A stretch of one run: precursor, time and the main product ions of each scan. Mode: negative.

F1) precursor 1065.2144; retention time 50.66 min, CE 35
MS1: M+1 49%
# m/e|Abundance
1047.4845|100.0
979.2354|95.8
651.2980|67.7
993.4200|61.9
577.6849|58.7
859.6388|57.7
956.4269|48.0
433.4512|47.5
889.5583|44.8
791.6101|43.9
595.6642|39.7
519.4136|31.4
694.5555|27.0
639.4183|23.0
490.4827|22.4
531.1475|22.4
795.3690|17.0
927.5353|16.4
625.4170|15.3
695.5419|13.5
765.5563|12.3
605.7477|11.1

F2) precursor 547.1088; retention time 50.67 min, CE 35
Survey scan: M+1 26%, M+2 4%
# m/e|Abundance
414.2266|100.0
415.2562|34.6
270.0988|28.4
529.5287|28.1
269.1085|15.0
252.1565|11.6
396.4740|8.2
337.3660|8.2
473.0773|7.4
501.5525|6.9
271.1157|6.0
471.3248|5.9
517.5868|5.8
343.2964|5.5
241.0609|5.1
426.0955|5.1
326.2399|4.9
341.7138|4.4
323.0801|4.3
385.1588|3.8
407.1559|3.6
398.7733|3.3

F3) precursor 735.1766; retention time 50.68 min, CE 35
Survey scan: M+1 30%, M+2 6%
# m/e|Abundance
692.2125|100.0
674.3954|21.2
673.5730|15.6
717.8845|7.8
690.9205|7.7
616.4504|5.0
559.5123|4.2
548.2435|3.8
615.3268|3.7
664.3983|3.1
440.7092|3.1
648.1121|3.1
560.4284|3.0
700.3129|2.3
651.5463|2.3
400.0158|2.1
705.3268|2.0
597.6996|2.0

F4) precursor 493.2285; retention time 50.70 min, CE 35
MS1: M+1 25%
# m/e|Abundance
447.2639|100.0
475.3108|65.0
317.2744|41.0
433.3560|29.8
161.0114|17.5
174.9964|15.3
449.1881|13.8
413.4724|12.1
431.3759|10.8
375.2519|10.3
457.1341|9.2
446.2028|7.3
156.9713|4.6
357.2950|3.9
319.2768|3.6
173.0252|3.4
158.9071|3.3
143.0656|3.1
330.3159|2.6

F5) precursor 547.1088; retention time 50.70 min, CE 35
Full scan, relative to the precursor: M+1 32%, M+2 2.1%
# m/e|Abundance
414.4297|100.0
268.9661|42.4
271.2792|35.0
413.1105|28.3
270.2095|24.4
471.4957|24.2
501.4451|16.2
518.3154|15.3
443.3187|15.0
459.6642|13.4
312.0042|13.1
499.2823|10.0
199.2128|9.8
311.1364|9.6
529.3939|8.7
325.0800|7.6
528.4291|7.3
489.9785|7.3
403.2699|7.2
303.2480|6.8
532.3510|6.1
448.4670|6.0

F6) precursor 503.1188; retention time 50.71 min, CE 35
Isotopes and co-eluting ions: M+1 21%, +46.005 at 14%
# m/e|Abundance
488.2015|100.0
299.1856|22.8
298.1087|8.5
489.1496|6.8
284.1505|3.7
341.1366|2.6
283.0758|2.5
297.1503|2.2

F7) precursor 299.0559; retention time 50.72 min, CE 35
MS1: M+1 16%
# m/e|Abundance
284.0430|100.0

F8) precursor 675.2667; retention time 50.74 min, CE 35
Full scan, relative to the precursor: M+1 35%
# m/e|Abundance
643.2802|100.0
599.3701|53.2

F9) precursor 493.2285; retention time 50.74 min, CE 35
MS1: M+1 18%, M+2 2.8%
# m/e|Abundance
447.3816|100.0
475.2892|47.4
317.3688|29.4
174.9825|25.5
433.2542|24.6
161.0231|11.9
431.3463|10.7
457.3376|10.4
375.3408|8.4
156.9382|7.7
474.2383|7.3
449.4094|4.6
413.4206|3.5
361.1447|2.7
475.9013|2.6
291.9497|2.3

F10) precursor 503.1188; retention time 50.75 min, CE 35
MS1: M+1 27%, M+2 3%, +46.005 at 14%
# m/e|Abundance
488.1771|100.0
299.1187|25.0
298.0591|8.9
489.2954|7.8
284.1486|4.4
283.1368|2.6

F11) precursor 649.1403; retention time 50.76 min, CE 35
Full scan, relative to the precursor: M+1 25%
# m/e|Abundance
616.2719|100.0
630.3762|47.1
631.3472|42.2
473.4285|34.4
618.4393|26.6
617.3995|22.6
472.2762|16.8
598.2695|13.5
572.3892|12.8
605.3740|12.3
587.4667|7.8
599.3068|7.1
586.4874|6.8
619.3624|6.6
613.2799|6.3
573.5095|5.4
589.2532|4.7
542.9642|4.4
503.1626|3.9
555.2853|3.9
542.0165|3.8
554.4098|3.7

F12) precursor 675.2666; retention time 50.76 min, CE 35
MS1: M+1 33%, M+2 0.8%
# m/e|Abundance
643.3500|100.0
599.3378|53.0
631.2877|2.2

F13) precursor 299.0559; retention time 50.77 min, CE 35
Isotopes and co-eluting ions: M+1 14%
# m/e|Abundance
284.0416|100.0

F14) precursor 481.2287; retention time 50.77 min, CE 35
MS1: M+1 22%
# m/e|Abundance
435.3672|100.0
463.2516|35.0
421.2578|19.4
305.1776|16.5
175.0096|7.8
160.9441|7.1
445.2600|5.4
419.3638|3.8
462.2464|3.3
436.2412|2.6
179.0020|2.2
443.9089|2.2
363.2141|2.2

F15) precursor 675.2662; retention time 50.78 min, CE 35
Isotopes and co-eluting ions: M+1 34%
# m/e|Abundance
643.2563|100.0
599.4411|52.8

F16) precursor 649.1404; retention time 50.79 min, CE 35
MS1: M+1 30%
# m/e|Abundance
616.3298|100.0
631.3089|43.9
617.3394|34.3
630.3200|33.3
605.2346|24.8
473.4205|24.3
472.3293|18.7
598.4592|12.8
618.4178|12.3
572.2969|10.0
599.3769|8.8
587.3127|7.6
586.3087|6.7
613.3770|6.5
471.3691|5.4
521.4025|5.0
619.4056|4.9
607.1683|4.8
612.5668|3.8
588.6973|3.7
522.4540|3.4
574.2150|3.1

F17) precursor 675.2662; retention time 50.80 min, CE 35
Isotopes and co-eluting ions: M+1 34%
# m/e|Abundance
644.2748|100.0
643.2864|94.6
600.3820|50.2
599.3503|43.3

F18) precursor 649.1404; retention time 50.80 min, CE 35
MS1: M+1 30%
# m/e|Abundance
631.3569|100.0
473.3498|99.9
617.4005|73.3
632.2048|36.9
474.5662|20.4
605.3423|15.8
606.2001|14.3
587.4375|13.4
613.4173|12.3
556.1695|11.5
619.4225|10.2
614.4495|9.1
527.4440|8.5
640.8470|8.4
547.2602|8.4
472.3634|8.1
543.5336|7.6
431.3904|7.5
632.9217|7.4
573.6379|7.1
589.1398|6.7
293.3147|6.7

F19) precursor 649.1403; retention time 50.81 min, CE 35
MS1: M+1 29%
# m/e|Abundance
616.2905|100.0
630.3725|34.6
473.4985|32.8
617.3876|30.9
605.3735|28.7
631.2921|27.5
572.4503|17.4
618.4220|12.0
472.4330|10.6
503.2614|10.2
586.3422|6.2
619.3945|5.5
613.1594|5.0
606.3524|4.3
573.4877|4.2
487.4943|4.2
554.2252|4.0
521.3597|3.2
589.3398|3.2
545.0810|3.1
542.1705|3.0
598.0349|2.8

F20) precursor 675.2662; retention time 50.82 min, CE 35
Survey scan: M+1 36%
# m/e|Abundance
643.3101|100.0
644.3703|99.0
600.4260|51.8
599.3881|47.8

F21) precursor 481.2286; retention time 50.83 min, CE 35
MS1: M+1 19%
# m/e|Abundance
435.2946|100.0
463.3530|52.4
305.2209|46.8
421.2221|43.4
174.9934|29.8
419.4392|23.7
363.4114|19.5
160.9813|13.6
401.1885|9.0
156.9774|5.5
192.9677|5.5
239.0074|5.3
337.2612|4.5
434.1360|3.9
153.0883|3.8
437.2490|3.6
375.2107|3.5
373.2440|2.8
280.8451|2.6
445.4919|2.3
139.1624|2.3
331.9184|2.2

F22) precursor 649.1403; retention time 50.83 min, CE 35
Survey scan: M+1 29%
# m/e|Abundance
473.4169|100.0
631.3754|78.6
617.2358|42.3
632.5257|32.5
547.4083|17.1
474.3322|13.3
605.4689|12.8
613.4057|8.7
587.5711|8.6
573.4990|6.3
335.2421|5.2
588.2495|4.9
595.0189|4.8
590.3973|4.5
315.1263|4.2
606.3517|3.8
480.1960|3.8
505.4305|3.5
599.1650|3.4
616.3813|3.3
293.1923|3.3
589.4520|3.1

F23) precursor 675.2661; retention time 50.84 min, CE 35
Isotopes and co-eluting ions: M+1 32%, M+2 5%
# m/e|Abundance
643.3104|100.0
644.3011|76.5
599.3733|45.6
600.4194|36.6

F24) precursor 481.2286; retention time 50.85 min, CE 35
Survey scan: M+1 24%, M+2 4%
# m/e|Abundance
463.2355|100.0
305.2725|77.9
435.3623|69.3
421.2090|54.3
174.8816|32.6
363.3720|28.5
445.3069|24.7
419.2780|11.4
287.2022|7.6
185.2189|6.2
157.0672|3.4
161.0504|3.1
349.1161|3.0
337.0757|2.8
249.1992|2.4
147.0493|2.3

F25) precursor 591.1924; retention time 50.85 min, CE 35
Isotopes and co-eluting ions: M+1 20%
# m/e|Abundance
269.0751|100.0
555.3200|97.6
549.2944|93.5
445.3414|87.3
252.0887|77.8
415.4825|70.9
548.2985|62.1
270.0542|59.2
375.3932|49.0
531.2946|46.2
301.2549|44.0
475.4921|39.8
306.1738|38.1
563.5068|34.9
305.0808|34.4
387.3939|32.8
529.6340|28.8
519.3345|27.4
559.9333|26.5
573.5793|24.5
502.4805|23.6
499.3132|23.6

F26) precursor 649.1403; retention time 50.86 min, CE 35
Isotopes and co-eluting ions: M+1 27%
# m/e|Abundance
473.4167|100.0
631.3214|71.0
617.3018|53.1
632.4643|43.2
474.3011|34.6
487.3533|10.2
573.0784|9.4
605.4543|9.1
614.5830|7.6
312.9643|7.4
488.2989|7.0
590.5411|6.4
456.5562|5.5
604.0922|5.5
201.0847|5.1
299.1933|5.0
335.0956|4.9
572.2668|4.8
505.5161|4.7
619.3206|4.2
587.0461|3.9
576.8271|3.7

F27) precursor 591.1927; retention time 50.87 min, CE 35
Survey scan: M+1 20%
# m/e|Abundance
445.4134|100.0
415.3846|41.3
269.1187|33.7
573.3136|30.7
547.5054|30.5
549.4189|28.0
563.4438|25.3
548.5212|24.9
270.0539|19.4
401.2621|18.5
499.1525|18.5
475.4340|15.8
414.4579|15.6
561.2330|14.8
516.9119|14.3
291.2112|13.8
374.2178|12.0
307.0540|11.2
529.2004|10.5
515.2608|10.5
474.5255|10.0
427.4418|9.3

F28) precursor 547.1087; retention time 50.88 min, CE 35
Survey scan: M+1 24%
# m/e|Abundance
504.1400|100.0
199.0513|45.4
241.1385|38.8
300.1350|38.1
385.1523|29.5
299.1343|27.8
325.1976|26.6
530.3350|17.5
503.5075|13.9
326.2234|13.7
529.3098|12.7
263.1438|12.2
242.2776|11.6
386.2333|9.0
203.0771|8.2
427.8197|7.7
487.3225|7.3
470.2418|7.2
502.3613|6.9
505.0339|6.1
200.1180|6.0
253.1982|5.5

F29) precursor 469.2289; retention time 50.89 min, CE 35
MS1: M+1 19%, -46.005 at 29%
# m/e|Abundance
423.2910|100.0

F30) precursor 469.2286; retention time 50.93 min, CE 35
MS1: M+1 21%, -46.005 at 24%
# m/e|Abundance
423.2766|100.0
325.1699|3.6

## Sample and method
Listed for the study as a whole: Petroselinum crispum, blank sample
Instrument: LTQ-FT (Thermo Fisher Scientific)
This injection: cultivar: Paramount; tissue: shoot; organism: Petroselinum crispum
Project: LC-MS analysis of parsley
